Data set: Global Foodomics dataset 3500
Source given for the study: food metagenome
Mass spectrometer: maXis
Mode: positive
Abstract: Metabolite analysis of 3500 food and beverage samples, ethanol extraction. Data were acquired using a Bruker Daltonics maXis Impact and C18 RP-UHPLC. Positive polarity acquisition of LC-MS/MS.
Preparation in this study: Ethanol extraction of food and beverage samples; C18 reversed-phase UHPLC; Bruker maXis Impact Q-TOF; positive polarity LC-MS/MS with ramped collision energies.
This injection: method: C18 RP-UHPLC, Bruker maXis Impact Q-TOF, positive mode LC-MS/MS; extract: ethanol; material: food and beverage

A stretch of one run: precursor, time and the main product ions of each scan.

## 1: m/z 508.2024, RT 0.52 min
mz_array <- c(120.0809, 121.0844, 131.0488, 149.0597, 166.0864, 167.0892)
intensity_array <- c(875, 79, 35, 58, 999, 118)

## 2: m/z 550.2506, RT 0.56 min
mz_array <- c(120.0813, 121.0843, 131.0497, 133.0501, 145.0499, 149.0591, 166.0860, 167.0895, 200.1381, 310.1280, 365.1089)
intensity_array <- c(759, 61, 66, 34, 38, 53, 999, 97, 109, 34, 59)

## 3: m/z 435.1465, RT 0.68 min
mz_array <- c(242.0982, 277.0043, 291.1081, 373.1457, 375.1306, 435.1468)
intensity_array <- c(55, 53, 99, 188, 81, 999)

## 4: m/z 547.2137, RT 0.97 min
mz_array <- c(144.0814, 146.0596, 159.0944, 170.0604, 188.0706, 189.0727, 205.0967, 206.1006)
intensity_array <- c(34, 65, 27, 22, 999, 117, 209, 24)

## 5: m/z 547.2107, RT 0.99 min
mz_array <- c(146.0610, 188.0711, 189.0747, 205.0971, 206.1002, 337.1054)
intensity_array <- c(150, 999, 141, 360, 94, 26)

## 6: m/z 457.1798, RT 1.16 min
mz_array <- c(136.0609, 156.0272, 240.0837, 241.0865, 298.0993)
intensity_array <- c(123, 203, 999, 202, 46)

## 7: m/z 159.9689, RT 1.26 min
mz_array <- c(115.0528, 117.0680, 143.0727, 144.0798, 145.0608, 145.0849, 155.0602)
intensity_array <- c(42, 150, 224, 999, 52, 57, 232)

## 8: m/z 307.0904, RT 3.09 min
mz_array <- c(120.0446, 123.0797, 124.0819, 145.0279, 147.0433, 149.0624, 155.0468, 175.0383, 177.0557, 184.0076, 204.0439, 207.0652, 208.0300, 251.0909, 252.0921)
intensity_array <- c(43, 81, 73, 240, 87, 101, 50, 285, 295, 80, 55, 304, 47, 999, 69)

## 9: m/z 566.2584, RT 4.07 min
mz_array <- c(147.1172, 193.1214, 344.1807, 503.2321, 506.2378, 507.2395, 508.2412, 566.2574)
intensity_array <- c(20, 19, 16, 14, 676, 188, 27, 999)

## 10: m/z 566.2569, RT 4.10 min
mz_array <- c(104.0525, 120.0814, 129.1019, 147.1132, 149.0734, 228.1703, 233.1666, 260.1067, 261.1075, 261.1609, 506.1660, 506.2368, 507.2383, 508.2478, 566.2576)
intensity_array <- c(35, 61, 25, 24, 43, 20, 34, 38, 20, 27, 44, 599, 190, 39, 999)

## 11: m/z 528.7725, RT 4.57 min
mz_array <- c(145.0502, 147.1134, 287.2017, 416.3517, 417.3543, 457.2042, 519.7618, 528.7695)
intensity_array <- c(88, 82, 53, 114, 71, 150, 138, 999)

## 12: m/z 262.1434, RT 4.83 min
mz_array <- c(112.0762, 117.0318, 145.0283, 146.0323, 149.0595, 177.0558, 178.0572, 262.1467)
intensity_array <- c(37, 132, 793, 54, 128, 999, 100, 294)

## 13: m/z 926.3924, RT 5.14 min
mz_array <- c(225.0665, 249.1243, 251.0817, 252.0852, 269.0924, 270.0951, 388.1647, 398.1512, 399.1525, 416.1631, 417.1582, 431.1457, 432.1461, 487.2339, 497.2161, 500.1965, 515.2299, 516.2315, 517.2332, 518.2029, 532.2552, 560.2512, 561.2570, 647.2634, 677.2810, 678.2806, 722.3016, 723.3043, 736.3485, 764.3403, 765.3483, 926.3931)
intensity_array <- c(49, 20, 150, 23, 999, 164, 33, 182, 52, 90, 76, 138, 33, 28, 35, 48, 337, 129, 22, 26, 33, 159, 48, 37, 73, 26, 109, 47, 27, 74, 48, 40)

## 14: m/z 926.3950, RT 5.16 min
mz_array <- c(225.0664, 251.0831, 252.0872, 268.1032, 269.0921, 270.0949, 271.0944, 388.1702, 398.1495, 399.1531, 416.1598, 417.1606, 431.1430, 432.1420, 487.2357, 497.2141, 500.1967, 515.2290, 516.2291, 517.2366, 518.2043, 532.2600, 542.2436, 560.2506, 561.2554, 647.2587, 677.2794, 678.2776, 722.3061, 723.3096, 764.3409, 765.3416, 926.3945)
intensity_array <- c(38, 180, 29, 34, 999, 152, 39, 22, 212, 46, 84, 81, 160, 24, 23, 36, 30, 330, 130, 21, 33, 26, 34, 123, 45, 45, 69, 35, 81, 38, 69, 32, 38)

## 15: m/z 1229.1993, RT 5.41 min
mz_array <- c(86.0979, 104.0525, 203.1032, 284.1972, 374.1720, 473.2437, 480.3193, 505.2089, 749.2957, 1153.4768, 1175.8545, 1176.2007, 1184.5193, 1184.8457, 1185.1769, 1185.5233, 1185.8645, 1190.5225, 1190.8352, 1191.1730, 1191.8369, 1197.5483, 1202.8607, 1203.1963, 1203.5317, 1203.8638, 1218.8627, 1219.2053, 1219.5294, 1219.8630, 1220.1869, 1222.5248, 1222.8447, 1223.1937, 1223.5160, 1229.2018)
intensity_array <- c(67, 138, 382, 125, 227, 143, 86, 84, 77, 80, 105, 65, 90, 185, 95, 211, 311, 84, 150, 173, 80, 69, 101, 102, 122, 70, 74, 99, 107, 155, 68, 71, 68, 131, 98, 999)

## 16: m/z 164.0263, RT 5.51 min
mz_array <- c(95.0486, 102.0470, 105.0461, 128.0482, 129.0518, 130.0614, 139.0061, 146.0616, 156.0593, 164.0253)
intensity_array <- c(56, 197, 48, 236, 565, 108, 71, 106, 53, 999)

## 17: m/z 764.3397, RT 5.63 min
mz_array <- c(159.0927, 185.0692, 188.0697, 221.1299, 225.0663, 241.0962, 251.0808, 252.0860, 269.0923, 270.0952, 271.1052, 286.1215, 388.1664, 389.1704, 398.1511, 399.1563, 416.1592, 417.1570, 418.1579, 482.1953, 483.1841, 497.2173, 500.1938, 501.1920, 515.2294, 516.2337, 518.2073, 519.2085, 532.2494, 560.2532, 561.2547, 647.2590, 665.2708, 737.3490, 764.3438)
intensity_array <- c(101, 46, 24, 41, 122, 42, 301, 73, 999, 162, 26, 32, 111, 44, 169, 78, 110, 150, 40, 25, 23, 28, 81, 28, 132, 41, 44, 23, 28, 109, 28, 47, 24, 23, 26)

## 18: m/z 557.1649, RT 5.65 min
mz_array <- c(117.0319, 145.0295, 169.0489, 177.0548, 178.0604, 285.0728, 303.0888)
intensity_array <- c(38, 227, 218, 999, 165, 54, 32)

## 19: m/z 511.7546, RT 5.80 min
mz_array <- c(121.1003, 129.0539, 135.1155, 147.1161, 149.1325, 161.1344, 170.9966, 175.1471, 177.0078, 189.1631, 198.0284, 203.1805, 207.0357, 215.1768, 229.2001, 237.0269, 261.0283, 271.0553, 279.0387, 280.0610, 293.0171, 297.0472, 335.0290, 347.0651, 365.0779, 383.0857, 407.0867, 425.0976, 481.0875, 482.0883, 483.0908, 491.2408, 499.0874, 500.2479, 500.7454, 501.2465)
intensity_array <- c(79, 102, 93, 123, 140, 132, 85, 93, 89, 107, 63, 90, 79, 62, 70, 76, 258, 95, 562, 292, 192, 72, 310, 66, 76, 103, 77, 427, 999, 214, 98, 79, 62, 704, 335, 94)

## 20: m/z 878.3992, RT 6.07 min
mz_array <- c(308.1259, 309.1291, 310.1321, 326.1363)
intensity_array <- c(999, 179, 22, 104)

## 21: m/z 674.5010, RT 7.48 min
mz_array <- c(89.0603, 109.1001, 133.0830, 184.0732, 237.2231, 239.2347, 261.2249, 311.2577, 313.2732, 549.4882, 550.4872, 573.5051, 575.5114, 672.4284, 674.4969)
intensity_array <- c(107, 88, 95, 371, 77, 171, 58, 67, 126, 999, 285, 52, 81, 67, 53)

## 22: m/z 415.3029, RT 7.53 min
mz_array <- c(135.1162, 151.0789, 177.0907, 415.3028)
intensity_array <- c(47, 121, 105, 999)

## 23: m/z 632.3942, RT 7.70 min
mz_array <- c(109.1021, 155.1069, 173.1151, 184.0749, 198.1506, 229.1360, 337.1061, 491.3730, 492.3774)
intensity_array <- c(121, 57, 92, 63, 79, 58, 47, 999, 351)

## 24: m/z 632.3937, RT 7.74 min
mz_array <- c(95.0888, 109.1019, 155.1042, 173.1155, 198.1515, 263.2396, 337.2724, 352.1565, 491.3728, 492.3780, 493.3835)
intensity_array <- c(39, 189, 48, 66, 80, 54, 61, 48, 999, 322, 80)

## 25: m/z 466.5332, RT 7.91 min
mz_array <- c(466.4617, 466.5378)
intensity_array <- c(59, 999)

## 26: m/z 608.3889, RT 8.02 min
mz_array <- c(109.0998, 155.1073, 173.1186, 180.1394, 229.1412, 313.2763, 467.3722, 468.3768, 469.3790)
intensity_array <- c(57, 130, 68, 51, 128, 68, 999, 391, 67)

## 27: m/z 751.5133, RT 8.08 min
mz_array <- c(184.0752, 291.2347, 493.3850, 751.5198)
intensity_array <- c(111, 81, 50, 999)

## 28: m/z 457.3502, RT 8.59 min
mz_array <- c(457.2938, 457.3502)
intensity_array <- c(69, 999)

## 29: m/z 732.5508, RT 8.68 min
mz_array <- c(184.0735, 185.0741, 549.4844, 550.4853, 732.5508)
intensity_array <- c(999, 104, 79, 29, 103)

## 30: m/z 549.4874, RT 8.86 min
mz_array <- c(95.0854, 97.1013, 109.0978, 121.1014, 123.1144, 135.1183, 137.1314, 138.1362, 163.1440, 219.2127, 237.2188, 239.2376, 549.4882)
intensity_array <- c(92, 42, 60, 110, 83, 92, 55, 48, 46, 89, 117, 130, 999)

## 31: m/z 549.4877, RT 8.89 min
mz_array <- c(83.0859, 95.0860, 107.0882, 109.1015, 121.1028, 123.1181, 135.1180, 137.1333, 149.1328, 163.1470, 237.2180, 239.2388, 240.2427, 549.4872)
intensity_array <- c(67, 120, 65, 105, 124, 63, 109, 109, 38, 55, 97, 118, 62, 999)

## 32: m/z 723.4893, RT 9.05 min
mz_array <- c(121.0975, 135.1162, 148.9967, 150.0003, 167.0084, 170.9794, 184.0749, 261.2171, 265.2558, 313.2717, 441.2415, 465.2337, 549.4911, 550.4926, 573.4877, 574.4926, 575.5066, 576.5062, 595.4691, 596.4711, 597.4882, 598.4891, 599.5020, 600.5182, 719.4660, 720.4624, 721.4733, 723.4907)
intensity_array <- c(62, 73, 999, 72, 124, 49, 77, 45, 53, 65, 55, 113, 194, 103, 125, 103, 165, 110, 432, 206, 515, 207, 418, 146, 59, 363, 609, 472)

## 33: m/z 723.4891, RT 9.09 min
mz_array <- c(95.0875, 121.1008, 145.1048, 148.9973, 161.1367, 167.0080, 183.0431, 261.2181, 262.2251, 263.2346, 265.2512, 335.2556, 337.2713, 391.1987, 441.2423, 465.2386, 549.4875, 550.4910, 552.5082, 573.4850, 574.4910, 575.5042, 576.5147, 577.5015, 595.4692, 596.4737, 597.4887, 598.4888, 599.5036, 600.5066, 720.4203, 720.4612, 721.4736, 723.4962)
intensity_array <- c(55, 66, 69, 999, 46, 69, 92, 72, 48, 54, 86, 56, 46, 72, 48, 144, 163, 85, 51, 158, 59, 199, 106, 72, 405, 177, 476, 131, 522, 98, 94, 267, 660, 649)

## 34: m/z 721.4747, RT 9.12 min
mz_array <- c(109.1017, 148.9983, 167.0088, 183.0401, 184.0738, 239.2391, 261.2235, 265.2533, 299.2006, 301.2082, 313.2757, 441.2330, 443.2595, 463.2225, 465.2400, 466.2446, 549.4847, 550.4926, 573.4897, 574.4927, 575.5022, 576.5053, 577.5205, 578.5191, 595.4627, 596.4755, 597.4234, 597.4852, 598.4855, 599.4987, 600.5034, 621.4648, 719.4605, 719.5327, 721.4724)
intensity_array <- c(48, 999, 116, 73, 130, 53, 62, 96, 67, 65, 68, 135, 56, 98, 105, 46, 203, 123, 148, 56, 478, 244, 275, 123, 288, 207, 64, 360, 122, 260, 89, 45, 750, 70, 300)

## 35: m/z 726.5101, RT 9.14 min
mz_array <- c(109.0961, 135.1174, 148.9969, 155.0142, 183.0424, 184.0734, 237.2216, 335.2560, 339.2861, 441.2330, 575.5029, 576.5061, 597.4867, 598.4893, 599.5028, 600.4741, 600.5101, 601.5174, 723.4937, 724.4929, 726.5130)
intensity_array <- c(24, 24, 257, 26, 24, 24, 18, 29, 24, 17, 85, 44, 166, 59, 176, 31, 63, 35, 196, 117, 999)

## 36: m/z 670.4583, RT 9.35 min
mz_array <- c(95.0875, 97.1006, 109.1016, 111.1164, 121.1007, 123.1168, 135.1175, 137.1337, 149.1308, 155.0091, 183.0408, 219.2130, 230.2121, 237.2210, 239.2357, 263.2429, 264.2670, 282.2776, 300.2942, 311.2573, 313.2762, 476.4476, 494.4577, 495.4600, 512.4684, 513.4785, 547.4736, 549.3911, 549.4870, 550.4916, 571.4694, 573.4881, 574.4937, 575.5032, 667.4005, 670.4577)
intensity_array <- c(44, 31, 43, 26, 39, 49, 66, 53, 58, 41, 85, 34, 58, 72, 55, 27, 99, 131, 30, 53, 84, 58, 775, 117, 175, 26, 27, 30, 999, 30, 26, 112, 43, 68, 43, 403)

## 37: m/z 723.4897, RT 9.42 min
mz_array <- c(83.0863, 109.1014, 121.1036, 135.1157, 148.9970, 150.0019, 167.0082, 183.0428, 247.2420, 261.2209, 265.2589, 313.2764, 335.2570, 441.2402, 443.2571, 469.2674, 539.4995, 540.4855, 549.4891, 550.4940, 573.4846, 574.4935, 575.5071, 576.5081, 585.4058, 586.4209, 595.4667, 596.4779, 597.4876, 598.4852, 599.5046, 600.5058, 601.5136, 720.4614, 721.4793, 723.4933)
intensity_array <- c(39, 44, 87, 50, 999, 69, 113, 61, 39, 45, 46, 45, 49, 55, 45, 58, 44, 59, 223, 60, 103, 92, 271, 89, 69, 44, 376, 181, 569, 249, 414, 125, 51, 125, 500, 654)

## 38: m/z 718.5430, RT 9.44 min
mz_array <- c(95.0871, 121.0998, 135.1148, 148.9971, 170.9777, 183.0412, 239.2376, 245.2287, 265.2583, 280.2637, 281.2704, 282.2791, 298.2791, 301.2195, 306.2932, 308.2965, 313.2729, 339.2912, 340.2980, 443.2647, 463.2233, 520.4777, 538.4858, 539.4802, 549.4915, 550.4880, 556.4935, 573.4897, 574.4993, 575.5034, 576.5060, 577.5131, 578.5244, 595.4714, 596.4798, 597.4820)
intensity_array <- c(66, 76, 79, 445, 51, 47, 72, 54, 60, 133, 49, 135, 67, 60, 47, 88, 73, 105, 58, 47, 50, 63, 325, 99, 156, 51, 122, 385, 125, 999, 271, 178, 157, 284, 100, 192)

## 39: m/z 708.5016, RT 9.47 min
mz_array <- c(365.1044, 708.5029)
intensity_array <- c(37, 999)

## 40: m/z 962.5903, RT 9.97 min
mz_array <- c(286.1438, 336.2639, 337.2736, 681.3479, 682.3532, 683.3630, 684.3631, 799.5242, 962.5899)
intensity_array <- c(10, 11, 13, 42, 20, 58, 19, 11, 999)
